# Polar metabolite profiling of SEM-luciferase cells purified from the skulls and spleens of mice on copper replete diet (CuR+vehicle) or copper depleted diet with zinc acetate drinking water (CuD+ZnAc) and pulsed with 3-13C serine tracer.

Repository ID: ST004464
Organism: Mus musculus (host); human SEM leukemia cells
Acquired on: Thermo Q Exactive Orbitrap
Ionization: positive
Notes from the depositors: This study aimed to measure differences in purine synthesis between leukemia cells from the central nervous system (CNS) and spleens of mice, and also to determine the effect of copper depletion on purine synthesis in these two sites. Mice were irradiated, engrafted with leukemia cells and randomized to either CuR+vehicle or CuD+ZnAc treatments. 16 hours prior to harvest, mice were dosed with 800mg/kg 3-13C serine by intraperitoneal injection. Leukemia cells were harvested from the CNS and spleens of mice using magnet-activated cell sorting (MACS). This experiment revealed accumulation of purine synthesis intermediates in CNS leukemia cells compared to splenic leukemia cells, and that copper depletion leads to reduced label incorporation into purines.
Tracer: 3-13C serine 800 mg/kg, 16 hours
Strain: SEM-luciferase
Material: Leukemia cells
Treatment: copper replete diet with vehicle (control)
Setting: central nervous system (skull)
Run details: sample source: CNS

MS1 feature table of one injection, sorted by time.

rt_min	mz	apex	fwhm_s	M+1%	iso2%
3.64	220.106	2.4e5	13	-	-
3.64	350.289	2.0e5	55	-	-
3.64	234.155	1.6e5	13	-	-
3.66	103.054	1.5e6	8	-	-
3.66	813.651	2.0e5	47	-	-
3.66	297.123	1.9e5	37	-	-
3.66	295.142	1.6e5	26	-	-
3.66	258.162	1.5e5	11	-	-
3.66	84.284	1.3e5	14	-	-
3.66	517.271	1.3e5	6	-	-
3.68	593.995	6.1e5	19	32	-
3.68	120.076	5.1e5	11	-	-
3.68	313.131	2.6e5	58	-	-
3.68	773.557	1.5e5	7	-	-
3.70	143.081	1.5e6	17	-	-
3.70	120.086	3.0e5	22	-	-
3.70	246.127	3.0e5	23	-	-
3.70	180.174	1.8e5	13	-	-
3.70	381.151	1.5e5	13	-	-
3.72	112.075	1.8e5	40	-	-
3.76	345.215	2.3e5	7	-	-
3.76	150.127	1.6e5	7	-	-
3.78	144.080	1.2e6	26	18	-
3.78	166.078	9.4e5	14	-	-
3.78	166.092	7.9e5	17	-	-
3.78	120.076	6.5e5	13	-	-
3.78	112.039	4.5e5	16	-	-
3.78	91.054	3.3e5	22	-	-
3.78	120.044	3.2e5	28	-	-
3.78	166.072	2.9e5	15	-	-
3.78	192.068	2.4e5	31	-	-
3.78	121.064	2.2e5	26	-	-
3.78	725.496	1.9e5	14	-	-
3.78	220.129	1.6e5	11	-	-
3.78	271.219	1.5e5	8	-	-
3.78	90.065	1.3e5	14	-	-
3.78	87.510	1.3e5	24	-	-
3.80	253.098	1.3e6	173	-	-
3.80	126.100	1.1e6	28	-	-
3.80	562.024	6.6e5	26	-	-
3.80	334.099	5.7e5	19	-	-
3.80	226.079	3.2e5	16	-	-
3.80	166.029	2.8e5	19	-	-
3.80	120.115	2.1e5	21	-	-
3.80	119.072	1.9e5	22	-	-
3.80	199.115	1.8e5	19	-	-
3.80	159.156	1.7e5	14	-	-
3.80	115.063	1.7e5	10	-	-
3.80	731.571	1.4e5	6	-	-
3.80	163.147	1.3e5	10	-	-
3.81	166.074	4.2e5	7	-	-
3.81	121.077	3.4e5	16	-	-
3.81	444.354	1.8e5	9	-	-
3.81	298.103	1.8e5	5	-	-
3.81	414.210	1.7e5	53	-	-
3.81	87.623	1.3e5	22	-	-
3.83	150.026	2.9e5	57	-	-
3.83	337.315	2.5e5	46	-	-
3.83	311.025	1.7e5	13	-	-
3.83	347.092	1.4e5	15	-	-
3.85	128.101	9.0e5	23	-	-
3.85	454.108	7.0e5	14	28	-
3.85	207.111	5.8e5	24	-	-
3.85	167.083	5.7e5	17	-	-
3.85	107.049	3.8e5	25	-	-
3.85	152.107	2.6e5	19	-	-
3.85	105.069	2.3e5	18	-	-
3.85	380.945	2.2e5	45	-	-
3.85	140.079	2.1e5	25	-	-
3.85	847.221	1.8e5	7	-	-
3.85	132.065	1.6e5	26	-	-
3.85	796.552	1.5e5	25	-	-
3.85	111.055	1.4e5	23	-	-
3.85	90.217	1.3e5	54	-	-
3.87	149.059	1.4e6	30	-	-
3.87	131.048	8.1e5	18	-	-
3.87	111.081	6.0e5	22	-	-
3.87	563.027	3.0e5	18	-	-
3.87	414.020	3.0e5	19	-	-
3.87	77.038	2.9e5	17	-	-
3.87	869.915	2.2e5	30	-	-
3.87	288.207	2.0e5	17	-	-
3.87	413.753	1.6e5	11	-	-
3.87	395.972	1.2e5	10	-	-
3.89	190.085	1.1e6	30	12	-
3.89	166.078	1.0e6	24	-	-
3.89	124.086	8.0e5	6	-	-
3.89	166.095	3.9e5	15	-	-
3.89	158.089	2.3e5	16	-	-
3.89	148.075	1.9e5	18	-	-
3.89	120.045	1.6e5	22	-	-
3.89	194.117	1.4e5	38	-	-
3.91	120.076	7.4e5	16	-	-
3.91	166.097	2.7e5	22	-	-
3.91	120.088	1.9e5	14	-	-
3.91	162.091	1.6e5	16	-	-
3.91	290.259	1.5e5	34	-	-
3.91	506.224	1.5e5	26	-	-
3.91	238.085	1.4e5	6	-	-
3.91	153.065	1.2e5	25	-	-
3.93	262.157	1.2e6	23	15	-
3.93	798.599	1.7e5	18	-	-
3.93	319.006	1.6e5	28	-	-
3.93	176.117	1.4e5	11	-	-
3.95	75.055	2.1e5	49	-	-
3.95	324.275	1.7e5	24	-	-
3.95	296.246	1.5e5	11	-	-
3.95	95.060	1.2e5	9	-	-
3.95	512.382	1.2e5	19	-	-
3.97	190.106	1.7e5	8	-	-
3.97	254.118	1.3e5	7	-	-
3.97	108.044	1.2e5	9	-	-
3.99	255.037	1.2e6	6	-	-
3.99	74.060	3.6e5	19	-	-
3.99	157.060	1.9e5	17	-	-
3.99	166.144	1.9e5	16	-	-
3.99	151.086	1.5e5	8	-	-
3.99	371.208	1.4e5	6	-	-
4.01	195.075	1.5e5	19	-	-
4.01	421.312	1.5e5	13	-	-
4.02	461.181	2.0e5	50	-	-
4.02	152.070	1.5e5	36	-	-
4.04	125.070	9.0e5	16	-	-
4.04	137.045	8.9e5	5	-	-
4.04	310.298	3.0e5	65	-	-
4.04	167.083	2.4e5	11	-	-
4.04	234.144	1.3e5	16	-	-
4.06	413.960	9.3e5	64	-	-
4.06	210.041	3.8e5	44	-	-
4.06	354.988	2.8e5	17	50	-
4.06	165.017	1.4e5	19	-	-
4.06	173.131	1.3e5	9	-	-
4.08	89.997	9.0e5	65	-	-
4.08	417.974	2.7e5	37	-	-
4.08	340.332	2.5e5	64	-	-
4.08	138.054	1.8e5	34	-	-
4.08	724.493	1.3e5	8	-	-
4.08	210.183	1.3e5	14	-	-
4.08	188.127	1.2e5	5	-	-
4.08	184.132	1.2e5	9	-	-
4.10	217.115	1.4e5	14	-	-
4.12	97.076	2.1e5	22	-	-
4.14	414.006	6.7e5	29	-	-
4.14	148.096	5.3e5	19	-	-
4.14	201.086	3.8e5	31	-	-
4.14	90.108	2.8e5	65	-	-
4.14	417.985	2.6e5	56	-	-
4.14	201.051	1.2e5	7	-	-
4.16	92.110	8.5e5	7	-	-
4.16	112.050	4.5e5	19	-	-
4.16	132.096	2.7e5	6	-	-
4.16	773.592	1.5e5	13	-	-
4.16	217.067	1.3e5	16	-	-
4.18	370.313	1.9e5	41	-	-
4.18	258.162	1.3e5	14	-	-
4.20	164.073	1.8e5	40	-	-
4.20	326.994	1.3e5	31	-	-
4.20	297.123	1.3e5	9	-	-
4.22	414.012	9.2e5	65	-	-
4.22	142.062	2.2e5	14	-	-
4.22	413.938	2.2e5	18	-	-
4.22	103.500	2.0e5	79	-	-
4.22	124.039	1.5e5	18	-	-
4.22	358.351	1.2e5	18	-	-
4.23	204.111	1.2e6	13	-	-
4.23	85.028	6.6e5	8	-	-
4.23	204.106	4.0e5	24	-	-
4.23	132.142	1.8e5	19	-	-
4.23	295.142	1.7e5	23	-	-
4.23	565.328	1.7e5	17	-	-
4.23	766.541	1.5e5	10	-	-
4.23	604.319	1.5e5	14	-	-
4.23	362.141	1.3e5	13	-	-
4.23	424.340	1.3e5	8	-	-
4.25	144.101	1.1e6	36	-	-
4.25	89.995	7.7e5	66	-	-
4.25	204.198	3.3e5	25	-	-
4.25	204.104	2.8e5	19	-	-
4.25	529.043	2.7e5	23	-	-
4.25	102.091	2.4e5	30	-	-
4.25	90.107	2.1e5	78	-	-
4.25	155.081	1.8e5	38	-	-
4.25	449.943	1.3e5	11	-	-
4.27	171.076	6.5e5	71	-	-
4.27	204.201	3.0e5	19	-	-
4.27	396.177	1.7e5	24	-	-
4.27	414.213	1.7e5	17	-	-
4.27	648.346	1.5e5	22	-	-
4.27	445.309	1.5e5	16	-	-
4.27	483.378	1.2e5	10	-	-
4.29	204.137	3.2e5	23	-	-
4.31	204.129	8.9e5	24	-	-
4.31	282.269	2.4e5	85	-	-
4.31	489.331	1.6e5	28	-	-
4.33	205.119	6.2e5	23	-	-
4.33	133.098	3.4e5	36	-	-
4.33	228.228	1.4e5	10	-	-
4.33	132.110	1.3e5	11	-	-
4.33	239.123	1.2e5	13	-	-
4.35	173.128	4.0e5	29	-	-
